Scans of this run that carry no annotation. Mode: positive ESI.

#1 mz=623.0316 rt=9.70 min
Major | 540.004 623.032
Moderate | 393.963 415.966 455.984 475.990 477.984 558.016
Minor | 413.971 541.007

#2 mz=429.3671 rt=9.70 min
Major | 165.071
Moderate | 149.073 163.092 166.075 177.071 191.088 205.106 429.367
Minor | 219.123 427.300

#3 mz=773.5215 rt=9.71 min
Major | 184.055 773.522
Moderate | 355.061 497.304
Minor | 156.082 185.056 299.049 371.094 771.565 771.616

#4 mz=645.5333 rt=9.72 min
Major | 264.256 280.251 502.496 520.506 521.510
Moderate | 262.241 265.259 500.480 503.499 518.492

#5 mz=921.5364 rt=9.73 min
Major | 625.222
Moderate | 626.223 627.221 628.227 643.233 644.230 645.230 921.534
Minor | 642.227 903.525

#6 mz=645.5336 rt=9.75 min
Major | 264.255 502.496 520.506
Moderate | 262.240 265.259 280.251 500.480 503.499 518.491 521.509

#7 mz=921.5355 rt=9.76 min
Major | 625.222 626.226 643.231
Moderate | 627.221 628.222 644.234 645.231 903.528 921.535
Minor | 642.223

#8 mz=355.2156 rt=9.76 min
Major | 355.216
Moderate | 353.169
Minor | 103.048 112.093

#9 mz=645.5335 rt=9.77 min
Major | 264.255 502.495 520.506
Moderate | 262.240 265.258 280.251 500.478 503.500 518.490 521.509

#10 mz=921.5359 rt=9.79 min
Major | 625.221 626.224
Moderate | 627.221 628.221 643.233 644.235 645.231 903.523 921.535
Minor | 642.224

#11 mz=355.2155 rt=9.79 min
Major | 355.215
Minor | 171.097 353.136 353.173

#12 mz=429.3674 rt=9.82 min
Major | 165.070
Moderate | 149.074 163.091 166.074 177.072 191.088 205.106 429.368
Minor | 175.091 219.121

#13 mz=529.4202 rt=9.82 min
Major | 529.421
Moderate | 527.408
Minor | 107.060 133.081 147.094 267.198 285.209 447.342 513.392 526.394

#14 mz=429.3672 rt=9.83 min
Major | 165.070
Moderate | 149.074 163.092 177.072 191.088 205.105 429.367
Minor | 137.072 166.074 219.121

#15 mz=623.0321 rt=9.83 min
Major | 540.003 623.032
Moderate | 393.964 413.971 455.983 475.990 477.986 558.014
Minor | 331.945 541.006

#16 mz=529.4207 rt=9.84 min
Major | 529.420
Moderate | 513.386 527.406
Minor | 95.059 105.045 247.080 276.258 514.394 526.396 526.451

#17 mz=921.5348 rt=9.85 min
Major | 625.220 626.223 643.233
Moderate | 627.221 628.219 644.233 645.232 903.524 921.534
Minor | 642.227

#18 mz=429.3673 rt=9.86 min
Major | 165.071
Moderate | 149.074 163.091 166.074 177.072 191.089 205.105 429.367
Minor | 175.092 219.122

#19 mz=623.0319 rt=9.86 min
Major | 540.005 623.031
Moderate | 393.964 413.971 415.965 455.984 475.991 477.986 541.005 558.016

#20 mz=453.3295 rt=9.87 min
Major | 187.018
Moderate | 184.116 188.022 453.327
Minor | 123.018 133.077 156.115 189.023 235.116 451.226

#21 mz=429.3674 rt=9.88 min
Major | 165.070
Moderate | 149.074 163.091 177.072 191.089 205.105 219.122 429.368
Minor | 137.074 166.074

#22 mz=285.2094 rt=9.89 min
Major | 107.059 119.060 121.077 133.077 143.063 145.079 147.095 157.080 159.095 169.081

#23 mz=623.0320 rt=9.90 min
Major | 540.003 623.032
Moderate | 331.944 393.964 413.969 415.966 455.981 475.989 477.987 558.014

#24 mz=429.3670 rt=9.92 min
Major | 165.070
Moderate | 163.091 166.074 177.072 191.089 205.105 429.364
Minor | 149.074 175.092 219.121

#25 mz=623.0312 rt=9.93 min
Major | 540.003 623.032
Moderate | 393.964 415.966 455.983 475.989 477.984 558.014
Minor | 413.970 541.007

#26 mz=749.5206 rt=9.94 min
Major | 749.520
Moderate | 497.307
Minor | 184.055 313.264 325.205 493.274 494.279 498.309 746.562 747.580

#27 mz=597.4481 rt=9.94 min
Major | 595.433 597.448
Moderate | 341.199
Minor | 339.183 342.202 343.213 483.378 535.444 553.457 594.453

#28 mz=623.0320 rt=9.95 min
Major | 540.004 623.031
Moderate | 393.964 415.970 455.984 475.989 477.985 558.015
Minor | 413.972 541.007

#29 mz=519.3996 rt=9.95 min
Major | 519.399
Moderate | 237.132
Minor | 238.135 238.166 477.350 478.350 502.498 516.401 517.252 517.412

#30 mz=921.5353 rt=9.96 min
Major | 625.221 626.224 643.233
Moderate | 627.222 628.225 642.221 644.232 645.231 921.534
Minor | 903.521

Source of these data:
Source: Sarcophyton glaucum
MS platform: maXis
This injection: setting: marine, 5-30 m depth; material: soft coral, dried; extract: dichloromethane-methanol (1:1); method: C18 reverse phase, ESI positive, maXis
Project: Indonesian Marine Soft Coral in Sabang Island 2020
